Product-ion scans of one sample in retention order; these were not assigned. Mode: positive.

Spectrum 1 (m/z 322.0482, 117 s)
vs, >70% at m/z 260.0102; 290.0208; 308.0316.
s, 30-70% at m/z 278.0206; 322.0461.
m, 10-30% at m/z 130.0620; 215.0319; 227.9869; 229.9986; 245.9962; 248.0109; 309.0327.
w, <10% at m/z 110.0673; 120.0837; 151.0886; 167.0941; 172.0966; 186.0068; 195.0861; 202.0049; 213.9684; 228.9984; 230.9861; 233.0449; 261.0071; 277.9568; 279.0265; 291.0241.

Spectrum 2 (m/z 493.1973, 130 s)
vs, >70% at m/z 104.0519; 171.0756; 215.1017; 219.0798.
s, 30-70% at m/z 148.0594; 169.0976; 187.1074; 279.0991.
m, 10-30% at m/z 84.0775; 102.0538; 110.0736; 120.0816; 129.1030; 130.0503; 136.0751; 185.0605; 185.0952; 199.0669; 200.1367; 220.0834; 229.1582; 231.0988; 233.1465; 247.1138; 263.1388; 264.1322; 280.1043; 376.1241.

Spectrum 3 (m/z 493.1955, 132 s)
vs, >70% at m/z 171.0755; 215.1024; 219.0792.
s, 30-70% at m/z 104.0531; 148.0598; 187.1062; 247.0729; 263.1411; 279.1001.
m, 10-30% at m/z 102.0548; 110.0681; 120.0808; 154.0508; 169.0986; 172.0779; 188.1131; 200.1378; 201.0724; 217.0811; 220.0831; 231.0965; 252.1318; 261.0870; 264.1312; 280.0984; 286.1466; 394.1285; 493.1931.

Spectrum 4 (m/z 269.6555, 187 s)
vs, >70% at m/z 120.0800.
s, 30-70% at m/z 103.0535; 129.1020.
m, 10-30% at m/z 84.0804.
w, <10% at m/z 77.0388; 84.0455; 102.0474; 104.0559; 108.0808; 110.0704; 121.0832; 122.0906; 130.0831; 130.1028; 141.1012; 147.1109; 151.1278; 167.1198; 168.0674; 169.0667; 175.1201; 208.0730; 211.1447; 221.1628; 225.1105; 225.1335; 225.1607; 253.1589.

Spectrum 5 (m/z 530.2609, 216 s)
vs, >70% at m/z 244.1297; 341.1822.
m, 10-30% at m/z 120.0808; 147.0762; 173.1283; 201.1230; 245.1322; 342.1837.
w, <10% at m/z 86.0954; 116.0704; 126.0545; 129.1018; 130.0503; 135.0912; 155.0811; 162.0907; 167.1166; 183.1494; 185.1649; 195.1126; 213.1224; 215.1400; 217.1344; 227.1027; 229.1542; 287.1413; 314.2047; 324.1555.

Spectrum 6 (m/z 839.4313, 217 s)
vs, >70% at m/z 365.2182; 594.3244.
s, 30-70% at m/z 230.1137; 337.2237; 595.3194.
m, 10-30% at m/z 155.0815; 183.1487; 217.1328; 245.1288; 252.1348; 284.1242; 338.2264; 366.2204; 397.2080; 577.2963; 581.3444; 596.3177; 609.3389; 610.3410; 643.3282.
w, <10% at m/z 231.1000; 240.1704; 326.2070; 369.2126; 399.2036; 440.2505; 741.3926; 821.4205.

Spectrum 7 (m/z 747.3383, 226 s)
vs, >70% at m/z 244.1663; 747.3394.
s, 30-70% at m/z 357.1116.
m, 10-30% at m/z 147.1132; 226.1558; 245.1688.
w, <10% at m/z 129.1019; 130.0865; 217.1325; 229.1556; 232.0641; 245.1286; 260.0584; 329.1178; 358.1137; 359.1109; 391.2340; 488.2889; 504.1806.

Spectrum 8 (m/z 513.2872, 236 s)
vs, >70% at m/z 245.1164.
s, 30-70% at m/z 120.0797; 217.1342; 229.1557; 342.1809; 455.2670.
m, 10-30% at m/z 112.0756; 116.0719; 126.0537; 129.1016; 136.0746; 159.0927; 167.1168; 169.1346; 171.1519; 181.1003; 183.1474; 195.1119; 199.1057; 199.1458; 211.1451; 215.1392; 233.1682; 246.1218; 343.1870; 358.2105; 427.2701; 456.2711.

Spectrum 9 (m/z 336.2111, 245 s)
vs, >70% at m/z 120.0813.
s, 30-70% at m/z 171.1503.
m, 10-30% at m/z 98.0601; 103.0539; 121.0841; 126.0551; 167.1179; 182.1189; 195.1137; 199.1446; 217.1347.
w, <10% at m/z 86.0957; 93.0690; 110.0712; 127.0593; 132.1021; 135.1080; 169.1333; 172.1511; 180.1010; 183.1209; 197.1285; 218.1384; 245.1311; 263.1382; 266.1637; 279.1706; 294.1819.

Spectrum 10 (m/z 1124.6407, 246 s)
vs, >70% at m/z 486.2565.
s, 30-70% at m/z 926.5007; 1124.6427.
m, 10-30% at m/z 226.1180; 487.2596; 526.3250; 540.3385; 583.3246; 639.4072; 781.4599; 782.4636; 927.5019.
w, <10% at m/z 199.1448; 312.2289; 328.1864; 339.2030; 342.1813; 344.1807; 427.2567; 441.2735; 455.2646; 488.2624; 527.3252; 584.3295; 624.2460; 640.4078; 827.4302; 928.5012.

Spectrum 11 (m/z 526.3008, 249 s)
vs, >70% at m/z 171.0918; 215.1381; 227.1537.
s, 30-70% at m/z 158.0845; 181.0963; 312.1695; 395.2281; 413.2185.
m, 10-30% at m/z 120.0795; 144.0799; 172.0947; 185.1634; 216.1402; 228.1567; 267.1483; 268.1468; 279.1320; 284.1750; 285.0563; 296.1396; 313.1705; 376.1830; 377.1870; 414.2196; 523.2527; 524.2559; 526.2969.
w, <10% at m/z 155.0814.

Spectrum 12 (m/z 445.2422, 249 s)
vs, >70% at m/z 136.0757.
s, 30-70% at m/z 120.0798; 155.0815; 217.1340; 229.1520; 235.1427; 245.1268; 383.2302.
m, 10-30% at m/z 110.0706; 116.0720; 127.0861; 132.0776; 137.0774; 156.0834; 158.0947; 183.1495; 184.0721; 184.1520; 187.1448; 211.1453; 255.1461; 263.1383; 264.1363; 266.1581; 286.1738; 301.1589; 302.1486; 398.2020.

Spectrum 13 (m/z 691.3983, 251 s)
vs, >70% at m/z 263.1026; 376.1854.
s, 30-70% at m/z 489.2704.
m, 10-30% at m/z 86.0963; 120.0800; 199.1797; 203.1369; 227.1738; 229.1547; 235.1081; 264.1044; 348.1899; 377.1881; 461.2726.
w, <10% at m/z 183.1476; 217.0979; 236.1088; 244.1271; 326.2050; 330.1785; 342.2017; 378.1938; 443.2626; 444.2493; 455.2808; 490.2742; 574.3521; 602.3519.

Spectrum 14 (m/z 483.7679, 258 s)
vs, >70% at m/z 169.1339; 197.1278; 263.1371.
s, 30-70% at m/z 136.0762; 140.0706; 215.1410; 217.1338; 281.1108; 296.1943; 360.1886; 481.2628.
m, 10-30% at m/z 110.0706; 120.0811; 159.0910; 169.0958; 170.0601; 171.1470; 188.1426; 195.1113; 199.1433; 211.1436; 221.0894; 229.1503; 245.1660; 264.1410; 282.1175; 292.1235; 395.2650.

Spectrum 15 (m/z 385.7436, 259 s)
vs, >70% at m/z 199.1437.
s, 30-70% at m/z 120.0803; 171.1477.
m, 10-30% at m/z 86.0963; 91.0552; 121.0807; 126.0537; 132.1006; 136.0767; 144.0793; 167.1185; 169.1327; 172.1537; 181.1295; 184.0744; 195.1101; 197.1293; 200.1480; 205.1296; 217.1333; 294.1800; 365.2464.
w, <10% at m/z 119.0760; 146.0610; 154.1206; 184.1407; 229.0963; 296.1994.

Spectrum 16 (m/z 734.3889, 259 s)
vs, >70% at m/z 211.1440; 473.2776.
s, 30-70% at m/z 183.1485; 234.1219; 244.1286; 262.1182; 263.1402; 324.2267; 359.1686; 474.2822.
m, 10-30% at m/z 120.0799; 136.0756; 150.0594; 184.1516; 212.1479; 217.1341; 229.1550; 245.1268; 325.2304; 326.2105; 342.1444; 343.1539; 360.1816; 456.2328; 472.2550; 585.3414; 620.3467; 734.3894.

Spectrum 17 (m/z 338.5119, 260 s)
vs, >70% at m/z 110.0715.
s, 30-70% at m/z 84.0808; 120.0825; 195.0899; 212.1170; 244.1628.
m, 10-30% at m/z 83.0643; 86.0999; 111.0747; 129.1024; 130.0625; 138.1596; 147.1102; 155.0776; 159.0893; 185.1059; 190.1267; 197.1148; 201.1243; 213.1152; 219.0723; 222.0965; 223.0890; 226.1532; 248.1490; 276.1502; 284.1585; 320.1720.

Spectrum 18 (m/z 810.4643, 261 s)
vs, >70% at m/z 360.1915.
s, 30-70% at m/z 263.1385.
m, 10-30% at m/z 361.1930.
w, <10% at m/z 120.0771; 126.0545; 169.1349; 195.1109; 197.1277; 200.1400; 228.1348; 229.1552; 230.1137; 264.1418; 296.1957; 308.1967; 309.2029; 326.2049; 327.2155; 342.1797; 362.1963; 391.2328; 409.2425; 459.2615; 519.2946; 537.3024; 620.3374; 638.3478; 639.3555.

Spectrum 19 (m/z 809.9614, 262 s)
vs, >70% at m/z 360.1912.
s, 30-70% at m/z 263.1384; 361.1930.
w, <10% at m/z 120.0803; 155.1183; 195.1115; 197.1275; 200.1392; 213.1250; 228.1333; 229.1544; 244.1284; 264.1405; 265.1423; 296.1937; 308.1949; 326.2078; 362.1975; 391.2296; 397.2452; 409.2442; 459.2589; 537.3022; 620.3374; 638.3514; 639.3545.

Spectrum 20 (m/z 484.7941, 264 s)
vs, >70% at m/z 298.1757; 397.2440.
s, 30-70% at m/z 120.0805; 159.0905; 169.1329; 171.1129; 187.0867; 197.1280; 199.1054; 272.1747; 296.1970; 478.3011.
m, 10-30% at m/z 86.0952; 126.0538; 129.1013; 130.0638; 144.0818; 170.0611; 171.1484; 199.1477; 200.1440; 227.1547; 229.1529; 233.1372; 280.1673; 299.1783; 369.2449; 473.2748.

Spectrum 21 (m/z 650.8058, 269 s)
vs, >70% at m/z 136.0753.
m, 10-30% at m/z 193.0970; 295.1636.
w, <10% at m/z 86.0948; 91.0540; 119.0487; 132.1017; 137.0787; 143.1167; 217.0081; 221.0915; 227.1122; 235.1097; 255.1126; 292.1302; 296.1667; 306.0934; 330.0936; 334.1784; 335.1740; 347.1126; 352.1827; 363.1634; 423.2220; 432.1371; 439.2851; 493.1572; 503.1751.

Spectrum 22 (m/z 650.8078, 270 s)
vs, >70% at m/z 136.0742.
s, 30-70% at m/z 193.0976; 244.1272.
m, 10-30% at m/z 86.0964; 137.0791; 147.0746; 183.1487; 229.1530; 247.1302; 249.1629; 255.1142; 282.1793; 292.1286; 295.1663; 326.2054; 439.2929; 649.2864.
w, <10% at m/z 91.0536; 119.0504; 171.1108; 199.1105; 211.1430; 221.0900; 234.1713; 296.1692; 297.1887; 460.1575; 528.2896.

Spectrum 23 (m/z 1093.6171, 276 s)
vs, >70% at m/z 344.1801.
s, 30-70% at m/z 227.1012; 345.1822; 583.3207; 926.4954.
m, 10-30% at m/z 199.1094; 247.1287; 472.2331; 473.2710; 584.3289; 927.4966.
w, <10% at m/z 183.1136; 228.1275; 229.1201; 308.1921; 326.1690; 346.1803; 410.2523; 454.2350; 455.2711; 456.2657; 638.3507; 730.4061; 834.4765; 859.3627; 865.4802; 933.5370; 1032.6040.

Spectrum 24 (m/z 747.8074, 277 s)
vs, >70% at m/z 120.0797; 136.0748; 217.1170.
s, 30-70% at m/z 284.1250; 326.2058.
m, 10-30% at m/z 116.0704; 121.0824; 141.0994; 173.1283; 183.1494; 200.1436; 207.1052; 215.1398; 218.1264; 229.1522; 231.0932; 235.1114; 244.1270; 261.1160; 296.1579; 345.1432; 380.1541; 393.1645; 413.1186; 431.1851; 500.2122; 518.2214; 653.3253.

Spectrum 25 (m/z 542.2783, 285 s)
vs, >70% at m/z 116.0705; 136.0772; 229.1534.
s, 30-70% at m/z 127.0845; 155.0819; 183.1481; 187.1069; 213.0860; 245.1264; 261.1312; 266.1437; 312.1560; 337.1688; 337.2216; 365.2179.
m, 10-30% at m/z 120.0785; 138.1282; 217.1346; 233.1380; 240.1675; 263.1408; 284.1599; 360.1938; 365.1594; 386.1852; 387.1901; 466.2338; 539.2634.

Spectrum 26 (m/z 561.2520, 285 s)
vs, >70% at m/z 561.2495.
s, 30-70% at m/z 394.1968; 441.2128; 525.2573; 525.7619; 547.7498.
m, 10-30% at m/z 129.1014; 136.0736; 156.0741; 183.1481; 229.1510; 272.1341; 381.6825; 384.6702; 398.1702; 430.1889; 430.6895; 431.1815; 432.6887; 442.2208; 454.2039; 475.7217; 476.2282; 476.7308; 489.7275; 499.2262; 526.2624; 547.2304.

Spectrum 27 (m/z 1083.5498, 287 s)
vs, >70% at m/z 1083.5438.
m, 10-30% at m/z 155.0800; 183.1453; 187.1081; 245.1260; 261.1247; 308.1924; 337.2208; 337.2635; 365.1553; 365.2150; 399.1887; 577.2957; 609.3384; 719.3401; 773.3911; 840.4198; 1055.5437.
w, <10% at m/z 116.0743; 229.1541; 255.1154; 548.2856; 589.3020; 610.3414; 676.3727; 739.1938; 744.3946; 839.4384.

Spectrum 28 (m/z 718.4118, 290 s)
vs, >70% at m/z 326.2073.
s, 30-70% at m/z 229.1546; 365.2183.
m, 10-30% at m/z 252.1317; 327.2098; 366.2211; 393.2133.
w, <10% at m/z 84.0812; 116.0699; 120.0829; 129.1087; 130.0872; 183.1507; 195.1143; 217.1282; 230.1609; 231.1181; 233.1685; 235.1135; 263.1422; 297.1517; 302.1136; 324.2278; 337.2226; 365.2605; 437.2251; 490.2621; 491.2729.

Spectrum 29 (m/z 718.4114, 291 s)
vs, >70% at m/z 326.2069; 365.2163.
s, 30-70% at m/z 229.1535.
m, 10-30% at m/z 120.0793; 136.0729; 159.0894; 195.1147; 201.1289; 211.1420; 217.1195; 244.1297; 252.1337; 253.1370; 320.1963; 327.2115; 328.2079; 360.1957; 366.2156; 367.2232; 393.2135; 490.2671; 532.5060; 689.3177.
w, <10% at m/z 126.0564; 270.1059; 342.1842; 359.1909; 394.2191.

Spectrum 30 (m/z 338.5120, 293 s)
vs, >70% at m/z 110.0708.
s, 30-70% at m/z 84.0804; 244.1614.
m, 10-30% at m/z 82.0554; 86.0944; 110.0932; 111.0733; 129.1000; 130.0851; 137.0730; 147.1102; 162.1197; 182.0493; 200.1192; 217.1355; 220.1427; 226.1205; 228.0668; 232.1162; 241.8683; 253.0635; 255.1029; 288.1565; 291.0149; 292.1734; 303.1915; 313.1823; 327.1447.

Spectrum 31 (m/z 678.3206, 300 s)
vs, >70% at m/z 325.1288.
s, 30-70% at m/z 183.1478; 211.1441; 326.2058; 353.1226.
m, 10-30% at m/z 116.0714; 212.1455; 244.1285; 258.0508; 326.1317; 354.1258; 450.1763.
w, <10% at m/z 102.0718; 184.1523; 212.0604; 213.0863; 229.1538; 229.1909; 243.1422; 245.1125; 338.2426; 346.1538; 354.1714; 451.1829; 528.2393; 532.2673; 563.2469; 613.0695.

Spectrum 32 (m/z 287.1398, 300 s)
vs, >70% at m/z 175.0155.
m, 10-30% at m/z 91.0558; 110.9760; 111.0807; 117.0910; 121.1019; 131.0911; 137.0997; 139.0091; 143.8813; 151.1454; 163.1440; 167.0604; 168.0621; 176.0219; 180.0566; 185.0710; 186.0719; 193.0268; 217.1974; 231.1089; 232.2071; 239.0964.
w, <10% at m/z 95.0881; 153.0920; 175.0822; 205.1445; 214.0683.

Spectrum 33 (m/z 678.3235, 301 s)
vs, >70% at m/z 325.1278.
s, 30-70% at m/z 183.1480; 211.1441; 353.1230.
m, 10-30% at m/z 258.0513; 326.1322; 326.2071; 450.1771.
w, <10% at m/z 84.0429; 95.0590; 106.0542; 116.0706; 159.0317; 184.1525; 217.1095; 217.1375; 231.0605; 240.0427; 251.0803; 291.1417; 305.1626; 314.1305; 323.1737; 327.1385; 327.2063; 354.1268; 437.1697; 622.0277.

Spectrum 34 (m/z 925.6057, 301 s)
vs, >70% at m/z 922.0098.
s, 30-70% at m/z 923.0093.
m, 10-30% at m/z 427.2681; 455.2609; 456.2651; 568.3442; 681.4334; 682.4130; 925.6109.
w, <10% at m/z 211.1485; 227.1717; 230.1549; 242.1476; 301.1375; 360.1895; 384.2204; 399.7888; 411.2379; 437.2530; 494.6894; 497.3014; 510.7156; 523.3228; 540.3513; 589.7235; 639.1962; 703.7911; 789.9872.

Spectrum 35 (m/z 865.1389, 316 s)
vs, >70% at m/z 159.0922; 173.1268; 213.0876.
s, 30-70% at m/z 86.0960; 143.1171; 147.0746; 155.0789; 219.1293; 270.1105; 275.1012; 510.2021; 559.2580; 574.2342; 574.7458; 575.2496.
m, 10-30% at m/z 129.0999; 132.0798; 183.1443; 260.1526; 269.1820; 460.1960; 474.7171; 516.2381; 531.2375; 567.7597; 674.2979; 674.7936; 812.3546.

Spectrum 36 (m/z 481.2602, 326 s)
vs, >70% at m/z 481.2617.
m, 10-30% at m/z 172.0956; 237.1371.
w, <10% at m/z 111.1163; 120.0781; 126.0537; 129.1005; 155.0907; 164.9261; 166.0359; 170.1333; 175.8459; 181.0636; 182.1164; 187.1292; 193.0247; 198.0130; 201.1272; 212.1039; 217.0510; 221.1940; 250.9386; 281.1460; 327.1520; 342.2025; 365.9012; 422.1069; 437.1907.

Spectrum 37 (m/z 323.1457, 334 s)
vs, >70% at m/z 260.0111; 278.0206; 308.0316.
s, 30-70% at m/z 245.9953; 290.0208.
m, 10-30% at m/z 153.0257; 153.9786; 186.0081; 215.0360; 215.0690; 215.9887; 227.9847; 248.0121; 291.0204; 323.1482.
w, <10% at m/z 107.0577; 181.1333; 183.0086; 187.0287; 187.1130; 202.8082; 230.2908; 233.0478; 235.0748; 246.9858; 262.0197; 279.0178; 309.0326.

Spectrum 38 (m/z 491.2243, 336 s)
vs, >70% at m/z 491.2241.
m, 10-30% at m/z 84.0830; 101.0582; 102.0541; 110.0690; 176.1176; 265.1501; 301.9536; 331.0557; 346.2130; 372.4554.
w, <10% at m/z 111.0536; 164.9313; 172.0990; 173.1231; 188.1040; 218.8588; 235.1711; 251.0868; 251.1577; 261.1581; 282.1851; 316.2993; 324.6689; 355.0139; 364.1507; 428.1278; 438.0517.

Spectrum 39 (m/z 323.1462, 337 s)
vs, >70% at m/z 260.0103; 278.0213; 290.0207; 308.0326; 323.1473.
s, 30-70% at m/z 245.9933.
m, 10-30% at m/z 227.9841; 248.0115; 248.0531; 251.1234; 279.0261; 280.0263; 291.0370; 309.0421.
w, <10% at m/z 87.0803; 109.0038; 110.0718; 113.0609; 186.0055; 197.0865; 201.0181; 215.0308; 216.0163; 234.1011; 246.9787; 257.1056; 261.0104; 290.9619.

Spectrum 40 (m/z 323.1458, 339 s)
vs, >70% at m/z 278.0213; 308.0324.
s, 30-70% at m/z 260.0105; 290.0204; 323.1453.
m, 10-30% at m/z 186.0083; 215.0340; 227.9828; 230.0044; 230.9796; 245.9947; 248.0097; 251.1245.
w, <10% at m/z 87.0414; 119.9605; 122.0531; 134.9957; 167.0363; 183.0066; 201.0164; 230.0479; 238.8758; 246.9945; 261.0013; 273.1590; 279.0251; 309.0295; 321.1609.

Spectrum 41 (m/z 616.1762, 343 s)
vs, >70% at m/z 616.1761.
s, 30-70% at m/z 557.1627.
m, 10-30% at m/z 558.1677.
w, <10% at m/z 84.0447; 155.0809; 157.0775; 159.0769; 187.1021; 217.1168; 225.1584; 234.0435; 239.2664; 242.9734; 330.1251; 349.0615; 355.4335; 403.0190; 413.1743; 448.0388; 454.0969; 486.4392; 496.1543; 496.8541; 498.1450; 555.1594; 604.2817; 613.3398; 614.1760.

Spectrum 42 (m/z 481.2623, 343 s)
vs, >70% at m/z 481.2618.
m, 10-30% at m/z 310.2697.
w, <10% at m/z 95.0882; 110.0696; 120.0826; 128.0547; 129.0989; 131.0912; 134.0965; 150.9940; 158.9767; 159.0168; 164.9951; 172.1004; 185.0495; 193.0931; 197.0576; 202.0559; 220.0573; 225.0546; 280.1552; 290.0969; 314.0549; 314.2346; 353.1624; 366.1981; 379.6714; 398.2248.

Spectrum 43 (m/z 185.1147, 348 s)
vs, >70% at m/z 105.0329.
m, 10-30% at m/z 77.0375; 106.0357.
w, <10% at m/z 70.9142; 72.8982; 78.0432; 84.9577; 96.0501; 97.9677; 97.9904; 98.9570; 104.8926; 113.0313; 113.9632; 115.0544; 116.9718; 118.9655; 126.9672; 134.0666; 134.0850; 137.1289; 142.9554; 146.9062; 157.0675; 159.0117; 165.1330; 169.9702; 172.0862.

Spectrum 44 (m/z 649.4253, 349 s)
vs, >70% at m/z 253.1294.
s, 30-70% at m/z 156.0770; 235.1179.
m, 10-30% at m/z 254.1306; 268.2619; 286.2749; 649.4238.
w, <10% at m/z 83.0603; 84.0449; 90.9854; 97.1000; 98.0947; 110.0709; 138.0716; 166.0615; 175.1296; 207.1251; 235.7556; 236.1208; 244.2671; 251.2397; 255.1317; 269.2661; 286.3061; 314.9890; 345.9820; 364.1606; 495.1628.

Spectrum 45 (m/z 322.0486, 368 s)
vs, >70% at m/z 278.0215; 290.0197; 308.0307.
s, 30-70% at m/z 260.0105; 322.0464.
m, 10-30% at m/z 153.9827; 186.0070; 215.0339; 216.0195; 227.9866; 230.0003; 230.9826; 245.9982; 248.0128.
w, <10% at m/z 93.0695; 136.9288; 141.0533; 163.0577; 167.0160; 182.0306; 183.0069; 215.9842; 224.1335; 231.9801; 233.0395; 261.0147; 279.0294; 291.0192.

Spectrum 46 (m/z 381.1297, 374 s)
vs, >70% at m/z 381.1277.
m, 10-30% at m/z 247.9355; 259.0906; 297.0941; 313.1935; 319.0501.
w, <10% at m/z 87.0414; 104.0616; 139.0020; 140.0822; 151.1335; 157.0226; 158.9189; 211.1149; 259.0420; 263.1275; 271.0408; 277.1587; 279.1876; 293.1836; 295.1426; 297.1672; 297.2397; 299.1772; 331.1780; 331.2164; 334.0769; 379.3033.

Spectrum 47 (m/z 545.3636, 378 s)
vs, >70% at m/z 545.3660.
w, <10% at m/z 84.0465; 104.1427; 110.0711; 121.0823; 172.0905; 184.0718; 194.0667; 222.0670; 275.0746; 279.1346; 291.2015; 295.1310; 295.1804; 299.0349; 313.1255; 326.2107; 335.1503; 341.2214; 353.1530; 356.9978; 359.0138; 360.2615; 454.1137; 477.5061; 487.0574; 501.1389; 503.3273.

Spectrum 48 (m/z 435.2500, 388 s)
vs, >70% at m/z 110.0671; 136.9986; 161.9884; 303.1067.
s, 30-70% at m/z 86.0963; 98.9808; 113.0229; 113.0885; 130.0872; 146.0811; 148.0795; 157.0178; 161.1016; 163.0502; 169.0593; 177.0421; 186.9336; 193.0296; 219.1707; 223.1615; 232.1043; 251.0900; 275.0384; 328.3902; 341.2179; 376.1470; 398.2089; 402.2971.

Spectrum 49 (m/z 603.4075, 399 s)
vs, >70% at m/z 603.4089.
w, <10% at m/z 131.1596; 132.0466; 148.0821; 159.1422; 174.9720; 188.0769; 195.1898; 202.0249; 312.0118; 317.1698; 353.6559; 358.0732; 367.9312; 373.2924; 378.0158; 391.2231; 393.2308; 396.2243; 425.2436; 430.4839; 432.4907; 468.1574; 481.2277; 499.5831; 509.1408; 548.6403; 599.2985.

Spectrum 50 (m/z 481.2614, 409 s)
vs, >70% at m/z 481.2598.
m, 10-30% at m/z 172.0973; 354.1418.
w, <10% at m/z 84.0794; 96.0793; 104.0272; 110.0962; 125.9333; 151.1137; 152.1442; 172.0628; 177.1055; 221.1202; 231.0878; 252.9707; 253.0640; 258.1216; 263.1902; 266.8850; 291.2253; 300.8803; 304.1198; 305.1085; 315.2008; 325.1131; 335.2262; 342.1842; 441.1190.

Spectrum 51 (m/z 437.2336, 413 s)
vs, >70% at m/z 437.2357.
m, 10-30% at m/z 212.0885.
w, <10% at m/z 109.0641; 134.9888; 157.1074; 157.9881; 163.1415; 181.0155; 190.0336; 205.1199; 216.9544; 225.1688; 229.0736; 257.0783; 263.1405; 281.1708; 300.2289; 301.0733; 308.0948; 316.1295; 325.2708; 331.2166; 331.9803; 353.1958; 371.0027; 393.2185; 394.2164; 435.4593.

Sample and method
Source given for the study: environmental samples
Mass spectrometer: maXis
Preparation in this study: C18 reversed-phase UHPLC on a Bruker maXis Impact, positive polarity LC-MS/MS.
Study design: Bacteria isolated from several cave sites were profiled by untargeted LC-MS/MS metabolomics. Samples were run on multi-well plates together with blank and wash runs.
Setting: cave
Material: bacterial isolate
Title: Cave Bacteria Metabolic Profiling
